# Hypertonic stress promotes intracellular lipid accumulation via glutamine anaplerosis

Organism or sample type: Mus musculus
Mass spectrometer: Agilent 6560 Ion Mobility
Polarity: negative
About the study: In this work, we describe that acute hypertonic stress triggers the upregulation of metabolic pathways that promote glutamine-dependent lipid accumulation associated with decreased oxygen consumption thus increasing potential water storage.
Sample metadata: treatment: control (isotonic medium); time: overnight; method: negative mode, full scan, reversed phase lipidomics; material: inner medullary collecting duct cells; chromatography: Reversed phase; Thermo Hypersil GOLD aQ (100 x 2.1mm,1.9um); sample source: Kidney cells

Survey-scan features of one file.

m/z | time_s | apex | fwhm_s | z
798.565 | 886 | 4.2e4 | 8 | 1
848.619 | 887 | 4.3e4 | 11 | 1
747.716 | 887 | 2.5e4 | 20 | 1
756.590 | 888 | 6.0e5 | 12 | 1
789.607 | 888 | 1.5e5 | 7 | -
675.665 | 888 | 1.4e5 | 11 | 1
824.579 | 888 | 2.8e4 | 9 | 1
822.595 | 889 | 3.4e4 | 6 | 1
782.605 | 890 | 1.4e5 | 20 | 1
815.624 | 891 | 1.4e5 | 10 | -
846.623 | 891 | 1.2e5 | 13 | 1
780.591 | 892 | 2.3e5 | 19 | 1
843.653 | 892 | 2.2e5 | 15 | -
872.638 | 893 | 4.5e4 | 18 | 1
841.637 | 893 | 3.4e4 | 10 | -
894.658 | 893 | 2.4e4 | 14 | 1
637.587 | 894 | 3.3e4 | 9 | -
677.671 | 895 | 2.6e4 | 17 | -
772.585 | 896 | 4.1e5 | 9 | 1
854.672 | 896 | 3.0e5 | 9 | 1
705.676 | 896 | 1.6e5 | 9 | 1
824.615 | 896 | 5.9e4 | 11 | 1
473.282 | 896 | 4.0e4 | 179 | 1
777.731 | 896 | 3.9e4 | 8 | 1
840.577 | 896 | 2.9e4 | 15 | 1
798.601 | 897 | 4.4e5 | 11 | 1
828.656 | 897 | 4.0e5 | 7 | 1
816.613 | 897 | 3.6e5 | 15 | 1
763.716 | 897 | 4.0e4 | 17 | 1
742.574 | 899 | 3.9e4 | 11 | 1
803.748 | 899 | 2.9e4 | 29 | 1
710.630 | 900 | 4.0e4 | 7 | 1
768.590 | 900 | 3.8e4 | 12 | 1
684.614 | 901 | 3.0e4 | 7 | 1
689.679 | 901 | 2.8e4 | 10 | 1
645.561 | 902 | 2.6e4 | 6 | 1
678.604 | 903 | 9.2e4 | 8 | 1
652.588 | 903 | 6.5e4 | 7 | 1
744.581 | 905 | 3.4e4 | 11 | 1
818.628 | 908 | 2.2e6 | 12 | 1
792.612 | 908 | 6.4e5 | 13 | 1
719.690 | 908 | 3.5e4 | 11 | 1
1592.252 | 908 | 3.0e4 | 9 | 1
650.610 | 909 | 2.6e4 | 7 | 1
844.643 | 910 | 6.7e5 | 14 | 1
870.658 | 910 | 8.6e4 | 28 | 1
1631.301 | 911 | 6.2e4 | 9 | 1
1657.315 | 911 | 2.3e4 | 9 | 1
857.675 | 912 | 3.5e6 | 14 | 1
886.652 | 912 | 3.2e5 | 16 | 1
925.661 | 912 | 1.0e5 | 17 | 1
912.664 | 912 | 4.6e4 | 24 | 1
1605.284 | 912 | 4.1e4 | 11 | 1
797.651 | 912 | 2.6e4 | 14 | 1
860.640 | 913 | 6.5e5 | 13 | 1
1670.347 | 913 | 5.1e4 | 10 | 1
1673.319 | 913 | 3.0e4 | 10 | 1
1221.818 | 914 | 9.8e4 | 8 | 1
835.623 | 914 | 3.5e4 | 17 | -
1175.812 | 914 | 2.9e4 | 8 | 1
775.750 | 914 | 2.8e4 | 11 | 1
848.649 | 914 | 2.3e4 | 18 | 1
1644.331 | 915 | 6.3e4 | 11 | 1
831.659 | 916 | 2.4e6 | 13 | 1
899.646 | 916 | 7.7e4 | 15 | 1
1618.312 | 916 | 2.7e4 | 9 | 1
842.667 | 917 | 2.8e4 | 7 | -
883.689 | 917 | 2.5e4 | 16 | 1
808.621 | 918 | 3.4e4 | 13 | 1
756.591 | 919 | 1.1e6 | 8 | 1
782.606 | 919 | 4.2e5 | 9 | 1
1569.263 | 919 | 4.2e4 | 8 | 1
824.581 | 919 | 3.9e4 | 8 | 1
1543.246 | 919 | 2.6e4 | 8 | 1
692.620 | 921 | 2.6e6 | 8 | 1
646.613 | 921 | 5.1e4 | 8 | 1
165.019 | 922 | 3.3e4 | 15 | -
718.634 | 922 | 2.3e4 | 9 | 1
666.604 | 923 | 2.5e6 | 6 | 1
620.598 | 923 | 6.1e4 | 6 | 1
791.748 | 923 | 4.2e4 | 18 | 1
683.593 | 923 | 2.6e4 | 9 | 1
1018.740 | 924 | 2.9e4 | 7 | 1
817.639 | 925 | 9.0e4 | 7 | -
732.590 | 925 | 4.9e4 | 8 | 1
758.606 | 926 | 7.6e5 | 9 | 1
784.621 | 926 | 2.9e5 | 11 | 1
826.594 | 926 | 3.6e4 | 5 | 1
843.655 | 927 | 1.4e5 | 8 | -
787.753 | 927 | 3.0e4 | 11 | 1
850.631 | 928 | 3.8e4 | 8 | 1
717.712 | 931 | 1.1e5 | 10 | 1
826.632 | 933 | 2.0e5 | 9 | 1
856.688 | 935 | 6.1e5 | 7 | -
800.617 | 935 | 3.9e5 | 10 | 1
924.674 | 935 | 3.1e4 | 7 | -
810.680 | 935 | 2.7e4 | 7 | 1
805.757 | 936 | 2.3e4 | 64 | 1
819.773 | 936 | 2.3e4 | 9 | 1
747.722 | 938 | 8.1e4 | 9 | 1
